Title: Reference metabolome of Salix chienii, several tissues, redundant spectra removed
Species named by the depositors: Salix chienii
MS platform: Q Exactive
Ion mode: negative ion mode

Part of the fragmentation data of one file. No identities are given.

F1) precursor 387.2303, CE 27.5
{"peak_mz": [59.014, 75.552, 82.378, 84.536, 131.732, 156.305, 239.193],
 "rel": [1.000, 0.448, 0.605, 0.429, 0.555, 0.470, 0.436]}

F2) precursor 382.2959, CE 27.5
{"peak_mz": [59.014],
 "rel": [1.000]}

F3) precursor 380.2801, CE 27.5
{"peak_mz": [59.014],
 "rel": [1.000]}

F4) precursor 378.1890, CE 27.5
{"peak_mz": [61.988, 378.188],
 "rel": [1.000, 0.066]}

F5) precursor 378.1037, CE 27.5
{"peak_mz": [59.014, 61.988],
 "rel": [0.041, 1.000]}

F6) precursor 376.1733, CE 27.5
{"peak_mz": [61.988],
 "rel": [1.000]}

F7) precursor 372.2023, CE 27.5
{"peak_mz": [61.988],
 "rel": [1.000]}

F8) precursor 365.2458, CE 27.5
{"peak_mz": [59.014, 62.087, 101.984, 283.263],
 "rel": [1.000, 0.178, 0.192, 0.340]}

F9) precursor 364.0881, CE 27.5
{"peak_mz": [59.014, 61.988, 79.957, 96.960, 123.045],
 "rel": [0.080, 1.000, 0.095, 0.985, 0.051]}

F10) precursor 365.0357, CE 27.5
{"peak_mz": [71.014, 79.957, 96.960, 112.988, 142.998, 167.035, 173.009, 191.056],
 "rel": [0.046, 0.100, 1.000, 0.103, 0.090, 0.042, 0.106, 0.053]}

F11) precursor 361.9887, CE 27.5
{"peak_mz": [59.014, 61.988, 204.000, 217.003, 218.006, 219.977, 220.996],
 "rel": [0.243, 1.000, 0.047, 0.073, 0.089, 0.589, 0.091]}

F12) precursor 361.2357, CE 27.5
{"peak_mz": [59.014, 279.233, 280.236, 361.236],
 "rel": [0.173, 1.000, 0.099, 0.225]}

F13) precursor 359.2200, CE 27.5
{"peak_mz": [59.014, 277.217, 278.220, 359.220],
 "rel": [0.225, 1.000, 0.116, 0.218]}

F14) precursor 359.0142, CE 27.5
{"peak_mz": [59.014, 174.992, 201.025, 217.003, 218.005, 359.014],
 "rel": [0.822, 0.213, 0.259, 1.000, 0.045, 0.071]}

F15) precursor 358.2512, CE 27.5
{"peak_mz": [59.014, 70.005, 101.024, 255.103, 311.067],
 "rel": [1.000, 0.319, 0.358, 0.310, 0.334]}

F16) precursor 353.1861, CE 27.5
{"peak_mz": [59.014, 61.988, 71.050, 171.103, 190.019, 191.055, 202.191, 261.743, 277.216, 278.221, 287.284, 295.228, 296.232, 309.280, 317.208, 353.186],
 "rel": [0.051, 0.010, 0.031, 0.163, 0.009, 0.053, 0.010, 0.009, 0.143, 0.022, 0.011, 0.214, 0.027, 0.027, 0.012, 1.000]}

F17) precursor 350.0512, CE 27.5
{"peak_mz": [61.988],
 "rel": [1.000]}

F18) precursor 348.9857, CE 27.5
{"peak_mz": [61.988, 206.974, 207.975],
 "rel": [1.000, 0.744, 0.066]}

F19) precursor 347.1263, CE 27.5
{"peak_mz": [52.001, 63.078, 285.040, 298.217, 347.122],
 "rel": [0.357, 0.398, 1.000, 0.447, 0.577]}

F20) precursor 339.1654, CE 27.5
{"peak_mz": [59.014, 61.988, 133.029, 177.019, 178.022, 279.144],
 "rel": [0.443, 0.104, 0.083, 1.000, 0.061, 0.044]}

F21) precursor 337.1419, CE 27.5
{"peak_mz": [59.014, 96.960, 98.955],
 "rel": [0.126, 1.000, 0.049]}

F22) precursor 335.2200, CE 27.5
{"peak_mz": [239.201, 267.233, 268.236, 285.183, 287.199, 291.158, 307.224, 317.172, 317.208, 319.188, 321.203, 335.220],
 "rel": [0.018, 0.191, 0.017, 0.036, 0.032, 0.010, 0.013, 0.015, 0.009, 0.074, 0.008, 1.000]}

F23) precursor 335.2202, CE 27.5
{"peak_mz": [59.014, 70.081, 99.006, 253.192, 253.217, 254.220, 299.259, 335.220],
 "rel": [0.598, 0.115, 0.125, 0.070, 1.000, 0.088, 0.093, 0.951]}

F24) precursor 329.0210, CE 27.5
{"peak_mz": [59.014, 117.004, 159.015, 160.016, 170.978, 187.010, 188.005, 201.025],
 "rel": [0.461, 0.057, 0.641, 0.052, 0.081, 1.000, 0.159, 0.155]}

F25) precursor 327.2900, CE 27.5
{"peak_mz": [281.285, 282.288, 309.279, 325.274, 327.290],
 "rel": [0.034, 0.005, 0.012, 0.009, 1.000]}

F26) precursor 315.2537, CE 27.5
{"peak_mz": [59.014, 75.008, 297.244, 315.253],
 "rel": [0.654, 0.037, 0.049, 1.000]}

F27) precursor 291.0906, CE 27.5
{"peak_mz": [96.960, 291.091],
 "rel": [1.000, 0.175]}

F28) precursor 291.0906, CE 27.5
{"peak_mz": [96.960, 291.091],
 "rel": [1.000, 0.175]}

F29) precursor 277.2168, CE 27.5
{"peak_mz": [59.014, 277.217],
 "rel": [0.006, 1.000]}

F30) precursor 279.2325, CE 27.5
{"peak_mz": [279.232],
 "rel": [1.000]}
